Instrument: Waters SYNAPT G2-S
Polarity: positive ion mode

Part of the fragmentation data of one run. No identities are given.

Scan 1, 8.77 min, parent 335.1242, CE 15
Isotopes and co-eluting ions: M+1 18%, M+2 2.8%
241.2670 46
221.1227 43
191.0022 51
185.0303 78
179.8526 100
179.1754 51
179.1412 43
171.1155 89
162.0197 70
149.0854 41
140.9735 38
121.0619 78

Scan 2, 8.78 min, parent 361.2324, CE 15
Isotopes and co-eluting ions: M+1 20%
284.9853 100
266.8669 23
149.9437 26
104.9993 59

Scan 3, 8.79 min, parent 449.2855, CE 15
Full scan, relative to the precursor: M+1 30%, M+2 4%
449.2856 94
405.7632 52
351.1305 61
349.0299 67
342.9585 45
334.0360 73
278.8249 45
273.1284 58
247.0558 48
184.8865 45
173.0781 100

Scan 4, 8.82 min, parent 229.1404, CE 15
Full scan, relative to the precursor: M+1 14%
229.1434 100
215.2448 24
212.1483 13
211.0387 20
205.1622 15
201.7703 16
199.1649 15
197.8992 22
197.8161 17
196.0312 24
180.0957 14
176.2160 15
171.8116 14
170.8773 15
170.0223 12
169.0332 13
166.9999 20
157.9479 17
155.0788 13
154.1173 17
153.0643 16
147.0381 16
141.1072 15
138.8162 17
133.1108 13
118.9205 13
113.9242 17
105.0867 15

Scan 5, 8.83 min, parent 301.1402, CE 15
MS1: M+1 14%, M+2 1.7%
274.7906 100
241.2385 41
231.0993 49
219.9589 34
218.8808 54
217.1689 68
211.1308 46
203.0813 41
191.0003 49
184.9426 34
175.1255 39
158.8694 39
157.8655 68

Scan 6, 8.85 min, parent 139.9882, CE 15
105.4193 100

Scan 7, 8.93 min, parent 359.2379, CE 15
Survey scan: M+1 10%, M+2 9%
359.2353 100
257.1411 33
249.0336 25
243.9707 43
213.9889 24
190.0740 25
177.9626 18
176.1494 20
164.9241 20
139.0752 21
135.9626 31
124.9677 20

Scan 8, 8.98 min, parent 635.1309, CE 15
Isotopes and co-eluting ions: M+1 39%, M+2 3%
612.7114 60
592.3741 94
577.3900 55
576.0992 57
575.1185 55
561.3123 40
552.3242 45
531.0460 57
470.0028 81
462.9161 43
453.2327 100
422.2588 53
415.3731 30
390.4216 47
387.8399 32
385.8837 40
359.3908 34
330.8483 32
287.8333 32
279.0963 32
259.9419 49
231.0196 32
156.0434 30
150.0994 40
141.0708 50

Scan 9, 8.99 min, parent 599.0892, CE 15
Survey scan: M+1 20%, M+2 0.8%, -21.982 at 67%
599.0903 59
576.0253 100
533.8075 78
485.1713 47
444.7643 59
426.2998 47
392.7140 53
358.0354 72
357.8383 47
353.9396 69
311.2896 47
300.8529 66
214.0513 44
140.0694 44

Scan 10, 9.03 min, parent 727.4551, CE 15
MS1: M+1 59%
727.4596 100
674.8789 37
623.3850 13
601.3145 24
598.9793 17
595.1489 13
590.0463 15
576.9263 15
564.8312 28
559.7822 11
540.3679 12
524.5166 15
511.1302 27
498.5863 21
485.0572 14
480.7433 11
479.2355 10
469.7840 20
463.3254 21
446.4938 17
428.8783 22
399.8592 27
381.9052 20
373.1239 20
366.3789 14
276.7460 22
242.8972 25
182.2229 17

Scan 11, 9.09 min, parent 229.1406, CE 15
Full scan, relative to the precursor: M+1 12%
229.1412 60
225.8609 20
222.0546 20
203.1561 21
202.7626 23
196.1420 35
184.0443 28
180.9780 19
177.9802 22
177.0056 23
176.1641 20
174.8777 20
174.1255 31
172.9685 19
171.8358 44
169.0172 62
168.8848 23
167.1675 28
159.7963 100
156.9416 34
155.1388 26
151.0428 38
144.9100 20
142.0459 32
128.9828 43
117.0738 28
111.9678 32
106.1335 20

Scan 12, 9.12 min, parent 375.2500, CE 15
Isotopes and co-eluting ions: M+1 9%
375.2480 73
360.4171 44
318.1692 71
314.3000 100
295.1999 40
242.0830 31
199.1063 42
107.0201 37

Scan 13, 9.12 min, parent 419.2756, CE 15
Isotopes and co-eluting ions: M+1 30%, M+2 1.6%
419.2735 100
335.7680 28
334.2670 22
331.7130 65
300.9175 19
261.1639 16
255.8223 27
184.8906 21
116.0265 24

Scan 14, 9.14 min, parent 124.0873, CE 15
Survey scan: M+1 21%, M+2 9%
122.0484 46
122.0114 74
109.9482 38
108.9018 64
101.0544 44
100.0992 100

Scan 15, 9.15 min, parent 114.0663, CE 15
114.3792 100

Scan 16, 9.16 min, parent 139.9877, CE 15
113.2353 100

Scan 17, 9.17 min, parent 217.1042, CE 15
202.1320 100
201.0167 70
186.9115 76
165.0525 70
156.0393 88
137.9253 45
135.0817 67
100.9583 45

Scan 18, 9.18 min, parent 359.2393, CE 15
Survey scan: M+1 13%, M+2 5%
359.2419 100
318.1278 67
164.9329 39
142.9340 37

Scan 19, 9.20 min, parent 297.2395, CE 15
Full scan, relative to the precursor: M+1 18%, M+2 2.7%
288.8435 31
286.2012 29
283.0693 58
281.8732 31
276.7088 34
270.9197 54
270.8650 34
268.9326 37
268.7441 100
262.9318 29
241.0379 29
240.0812 38
239.8060 32
209.0132 28
200.1862 34
191.9553 34
184.1660 32
180.0872 38
178.1625 42
176.9771 41
172.0495 32
165.1168 40
152.9358 31
141.8716 68
137.9700 38
133.9567 42
127.9667 45
115.9488 66

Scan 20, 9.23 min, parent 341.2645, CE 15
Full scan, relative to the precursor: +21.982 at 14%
341.2673 100
300.1648 19
298.9257 12
283.2099 21
264.9944 19
228.0761 21
169.9821 24
165.1583 14
125.0588 17

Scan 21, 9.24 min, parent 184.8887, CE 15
150.5912 69
127.0596 100
125.4611 58
114.0924 64
103.7034 44
102.9548 50

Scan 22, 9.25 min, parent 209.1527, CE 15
209.1559 100
209.1514 30
151.0874 19
128.0612 24

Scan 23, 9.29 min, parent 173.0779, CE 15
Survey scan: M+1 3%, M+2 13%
160.1137 37
157.0492 55
144.1502 100
144.0831 31

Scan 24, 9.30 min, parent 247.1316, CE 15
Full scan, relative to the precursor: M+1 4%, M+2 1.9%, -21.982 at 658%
233.1239 61
225.1021 43
193.0532 52
186.9066 30
181.1388 46
175.0146 100
153.0697 61
120.9916 33
100.9144 39

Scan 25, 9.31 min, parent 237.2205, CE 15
177.9229 75
138.8937 80
137.0602 100

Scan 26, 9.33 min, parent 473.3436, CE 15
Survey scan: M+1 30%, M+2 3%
473.3437 100
464.6942 2
453.8473 2
397.6820 2
392.3473 2
377.4130 3
355.7648 2
355.1506 2
345.9894 3
338.0226 2
335.0245 2
330.1054 2
312.3058 3
303.2116 3
301.8945 2
297.1660 2
233.0739 2
220.0385 3
215.2747 2
214.2737 2
189.1328 2
187.9583 2
173.8802 2
173.8194 2
166.1412 2
156.0037 2
146.8396 2
133.9873 2

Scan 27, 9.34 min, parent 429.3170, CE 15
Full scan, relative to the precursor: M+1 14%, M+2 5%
429.3171 100
411.6846 1
405.2906 1
367.7172 1
354.8693 1
349.0403 1
348.8404 1
342.0652 1
335.0797 1
333.3497 1
332.6662 1
330.7770 1
318.8425 1
313.0233 1
311.2937 1
309.1339 1
308.0248 1
306.1068 1
298.9657 1
289.1406 1
275.0006 1
209.1145 1
206.0287 1
205.0619 1
201.1350 1
165.9559 1
158.9670 1
119.8698 1

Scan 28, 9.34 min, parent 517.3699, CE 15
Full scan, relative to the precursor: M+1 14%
517.3643 100
487.3814 91
446.3969 41
437.0815 50
431.7174 75
389.0708 43
384.4194 34
375.0136 36
363.8771 43
344.8108 48
315.7322 41
292.0766 55
281.0482 36
222.8669 55
200.8603 41
185.8849 43

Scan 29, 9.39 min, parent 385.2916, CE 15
385.2904 100
339.3022 41
327.2530 100
311.2234 65
296.3295 43
261.0575 43
240.8933 57

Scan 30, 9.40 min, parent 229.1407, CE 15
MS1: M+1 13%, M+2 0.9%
229.1421 100
226.9784 19
225.9946 19
195.9788 18
191.1134 18
189.0907 18
174.1309 23
173.0825 23
172.8914 17
170.8423 18
166.9273 23
156.0953 17
150.9114 34
150.8806 22
143.9853 71
115.1430 30
114.8504 18
114.8384 18
113.0119 49
105.0464 22
103.0554 28
100.0954 19

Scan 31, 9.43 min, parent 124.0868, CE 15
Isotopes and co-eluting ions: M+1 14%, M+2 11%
124.0874 79
116.3139 100

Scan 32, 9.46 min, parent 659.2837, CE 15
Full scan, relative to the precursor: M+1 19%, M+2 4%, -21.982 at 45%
659.2814 100
654.5861 42
640.9825 41
628.8351 47
623.7513 42
595.0092 56
592.9897 38
556.2172 46
518.2562 37
478.3316 69
466.2924 39
457.2171 39
452.2922 51
442.7176 39
430.7117 42
418.1865 70
342.1627 37
315.6700 40
301.7014 42
285.7615 58
274.8624 42
255.0009 37
238.1701 57
236.1469 51
189.9980 38
155.0446 36
135.9729 37
122.9261 57

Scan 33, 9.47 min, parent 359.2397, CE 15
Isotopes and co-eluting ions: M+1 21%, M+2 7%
359.2416 100
341.3543 27
320.0819 29
317.8132 58
317.1955 27
315.7513 44
307.8266 27
301.0906 62
283.6944 29
267.7251 25
260.8590 33
244.9922 25
242.1458 29
213.1358 35
210.8468 36
199.9352 25
188.0601 27
185.1126 27
182.1107 44
138.8335 49
132.1544 34
123.0822 35

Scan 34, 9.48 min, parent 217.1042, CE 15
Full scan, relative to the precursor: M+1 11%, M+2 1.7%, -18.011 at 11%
200.0456 29
161.1004 100
161.0698 22
156.0612 79
141.0667 25
134.8462 29
127.0541 21
103.0556 49

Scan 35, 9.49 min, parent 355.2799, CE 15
355.2810 100
330.0186 17
329.9655 12
329.8956 8
324.2838 10
317.8377 18
316.1463 14
275.0249 17
244.8703 10
215.2404 10
212.0035 13
200.8618 11
170.1578 7
140.9170 21
135.1154 11
111.0582 7

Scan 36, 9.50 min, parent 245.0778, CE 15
229.0737 88
228.0744 100
211.8412 44
206.9515 47
204.8211 81
199.1233 44
188.1135 75
175.0736 56
173.0825 84
170.0964 59

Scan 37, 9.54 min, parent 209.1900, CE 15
180.9810 94
167.0876 100
154.0662 50
139.0643 62
136.9925 81
131.1568 47

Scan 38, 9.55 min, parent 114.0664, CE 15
114.0651 100

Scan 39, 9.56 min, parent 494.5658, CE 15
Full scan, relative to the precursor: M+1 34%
494.5594 100
386.1810 20
356.1902 23
348.8075 18
275.0082 16
239.1246 19
226.2166 14
201.0539 18
184.8043 24

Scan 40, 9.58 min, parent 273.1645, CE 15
229.1092 100
197.9865 61
194.0866 100
188.0872 89
179.1113 86
158.0540 68

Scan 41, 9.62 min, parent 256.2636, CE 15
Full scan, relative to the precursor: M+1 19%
215.1143 39
212.0368 100
188.1140 43
175.0566 37
170.1051 61
154.0282 57
136.9201 43
136.8994 57

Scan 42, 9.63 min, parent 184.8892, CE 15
143.0455 73
101.9578 100

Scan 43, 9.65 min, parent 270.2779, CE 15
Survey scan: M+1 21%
266.0094 48
251.8557 59
241.2964 59
240.1850 70
232.7603 73
227.0735 55
225.2762 70
220.8983 100
216.1827 43
216.1589 75
210.2332 84
208.7654 61
202.9594 100
198.2545 50
192.9014 61
192.0946 73
188.1791 48
171.0600 48
161.9844 55
158.8033 80
150.9645 66
147.0382 55
143.0558 80
143.0457 55
122.1536 45
114.1455 89
109.9938 50
100.8788 48

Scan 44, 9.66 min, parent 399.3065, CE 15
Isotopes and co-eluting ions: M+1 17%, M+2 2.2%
399.3116 27
399.3011 23
392.1382 56
382.6593 23
381.2966 23
369.0346 23
324.7725 21
321.8477 33
316.0351 36
306.0576 48
285.9811 33
283.2601 100
274.1161 29
272.8159 47
261.9054 29
216.8374 53
207.0290 55
176.0804 91
132.9520 32
112.8945 70

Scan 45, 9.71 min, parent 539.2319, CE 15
517.8248 36
517.6922 83
441.0187 100
381.1692 30
345.0706 57
331.3734 26
223.0932 60
191.0113 36

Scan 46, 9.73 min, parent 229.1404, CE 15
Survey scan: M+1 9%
229.1399 100
222.7636 15
209.0544 9
205.1371 9
195.9248 11
192.0023 9
190.1034 12
186.9591 10
178.9266 16
178.0983 15
165.1391 10
160.0259 10
157.8859 9
155.0138 10
153.8474 11
149.0352 15
148.0809 10
144.1610 14
144.0818 10
143.8831 10
139.9802 12
136.0544 15
134.9935 11
128.0613 11
121.8634 12
109.0524 26
101.0202 10
100.0778 10

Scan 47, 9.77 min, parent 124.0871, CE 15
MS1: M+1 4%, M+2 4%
124.0874 100

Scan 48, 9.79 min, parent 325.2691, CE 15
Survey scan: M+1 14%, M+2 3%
325.2719 73
306.7027 44
296.1541 43
287.3263 54
280.7992 48
279.0360 44
273.1073 57
272.2838 63
271.9115 48
261.8937 50
260.7388 44
257.1045 56
247.8884 70
240.8197 48
239.1282 65
238.2486 59
230.8304 43
229.0143 67
227.0704 59
220.7985 100
209.2013 70
206.8184 44
200.8649 65
173.2104 61
141.9813 65
120.9447 59
104.0029 52
100.9513 59

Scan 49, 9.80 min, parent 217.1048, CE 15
205.1246 86
193.1626 48
186.0813 46
177.0499 78
175.1386 36
174.1278 48
147.0804 100
115.0535 30

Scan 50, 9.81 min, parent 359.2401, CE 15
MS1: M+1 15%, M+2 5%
359.2428 100
336.2487 89
221.1193 47
204.9557 40
189.0232 23
186.0756 34
183.0261 21
175.1126 38
173.0480 32
144.0121 40

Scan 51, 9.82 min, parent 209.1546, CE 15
209.1560 60
123.0824 57
119.0858 66
114.0372 100
108.0648 86
